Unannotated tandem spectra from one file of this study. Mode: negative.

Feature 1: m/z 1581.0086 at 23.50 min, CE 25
480.3089 | 100.0
530.3246 | 36.4
255.2328 | 28.9
305.2483 | 18.4
481.3125 | 13.7
531.3277 | 4.7
224.0694 | 3.6
256.2361 | 2.4
540.3299 | 2.2

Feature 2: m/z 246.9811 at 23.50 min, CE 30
130.9926 | 100.0
118.9926 | 27.2
180.9894 | 26.3
246.9810 | 21.2
96.9603 | 11.0
184.0018 | 7.4
131.9960 | 3.4

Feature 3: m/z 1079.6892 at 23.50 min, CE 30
89.0242 | 100.0
255.2327 | 18.5
480.3091 | 12.3

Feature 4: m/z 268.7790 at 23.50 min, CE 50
126.9049 | 100.0
268.7788 | 11.9
189.0917 | 4.8
79.9574 | 3.6

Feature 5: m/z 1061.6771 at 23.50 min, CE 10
566.3451 | 100.0
540.3295 | 91.3
506.3242 | 18.8
480.3087 | 16.2
567.3484 | 14.2
541.3330 | 11.5

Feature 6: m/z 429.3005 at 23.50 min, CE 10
429.3001 | 100.0

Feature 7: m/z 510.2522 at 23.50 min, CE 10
510.2517 | 100.0
509.3444 | 2.8

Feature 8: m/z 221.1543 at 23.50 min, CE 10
221.1542 | 100.0

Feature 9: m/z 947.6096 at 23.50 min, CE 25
255.2330 | 100.0
452.2778 | 80.1
453.2813 | 9.0
256.2364 | 7.7
196.0382 | 7.1
214.0486 | 2.4

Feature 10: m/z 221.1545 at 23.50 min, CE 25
221.1543 | 100.0

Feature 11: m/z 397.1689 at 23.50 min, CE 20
397.1687 | 100.0
96.9602 | 1.3

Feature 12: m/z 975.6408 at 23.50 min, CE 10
480.3086 | 100.0
481.3122 | 10.6
975.6401 | 3.9

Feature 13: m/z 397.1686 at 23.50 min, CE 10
397.1683 | 100.0
397.2950 | 3.7
397.2587 | 1.7
396.2828 | 1.1
397.3313 | 1.0
397.2036 | 0.8
396.2473 | 0.7

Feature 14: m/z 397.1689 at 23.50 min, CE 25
397.1687 | 100.0
96.9603 | 6.7

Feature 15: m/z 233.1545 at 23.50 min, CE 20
233.1544 | 100.0

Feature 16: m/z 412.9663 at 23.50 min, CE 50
96.9599 | 100.0
168.9891 | 48.3
118.9924 | 37.8
218.9858 | 5.7
79.9569 | 3.0
78.9586 | 2.5

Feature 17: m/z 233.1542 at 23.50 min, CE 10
233.1541 | 100.0

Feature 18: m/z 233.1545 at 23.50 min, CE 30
233.1544 | 100.0

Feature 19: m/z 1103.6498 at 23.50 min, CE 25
112.9856 | 100.0
480.3092 | 11.6
255.2329 | 5.6

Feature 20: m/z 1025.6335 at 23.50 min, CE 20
480.3090 | 100.0
481.3125 | 13.0
255.2329 | 5.2
530.2962 | 3.0

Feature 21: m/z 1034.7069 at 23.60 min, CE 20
277.1445 | 100.0
278.1480 | 7.1
134.0373 | 2.4
279.2330 | 2.2
233.1548 | 2.0

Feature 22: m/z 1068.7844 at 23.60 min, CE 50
249.2236 | 100.0
293.2134 | 46.0
311.2239 | 23.6
250.2270 | 8.0
267.2343 | 7.6
294.2166 | 4.0
311.1697 | 3.9
96.9615 | 3.1
279.2341 | 2.5
312.2271 | 2.2

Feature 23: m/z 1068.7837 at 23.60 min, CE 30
311.2232 | 100.0
293.2127 | 12.3
312.2267 | 9.5
249.2230 | 9.5
279.2335 | 3.4
267.2337 | 2.2

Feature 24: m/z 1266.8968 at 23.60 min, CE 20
685.5279 | 100.0
506.3245 | 49.7
686.5313 | 23.0
281.2486 | 10.0
481.3518 | 9.6
507.3281 | 7.7
566.3454 | 4.4
745.5499 | 4.0
480.3076 | 3.2
478.2930 | 3.0
112.9852 | 2.4
479.2967 | 2.3

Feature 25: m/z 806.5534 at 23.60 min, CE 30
311.2223 | 100.0
312.2259 | 10.3
293.2119 | 9.5
249.2221 | 6.9
255.2328 | 5.3

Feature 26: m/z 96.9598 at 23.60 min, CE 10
96.9598 | 100.0
95.9520 | 3.0
97.0290 | 0.9

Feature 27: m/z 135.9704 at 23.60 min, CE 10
135.9703 | 100.0
89.0239 | 1.7
115.0202 | 1.5
80.9648 | 1.4
92.9192 | 0.6
93.0337 | 0.5

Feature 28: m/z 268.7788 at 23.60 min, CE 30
268.7787 | 100.0
126.9048 | 90.4
189.0919 | 11.4
189.0554 | 8.8
79.9572 | 7.0
118.9923 | 4.9
225.1859 | 2.6
59.0136 | 2.4

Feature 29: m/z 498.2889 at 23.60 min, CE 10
498.2883 | 100.0
497.3477 | 2.9

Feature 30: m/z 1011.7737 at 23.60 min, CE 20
311.2229 | 100.0
312.2265 | 8.6
685.5278 | 2.5

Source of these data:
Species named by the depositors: Homo sapiens
Study: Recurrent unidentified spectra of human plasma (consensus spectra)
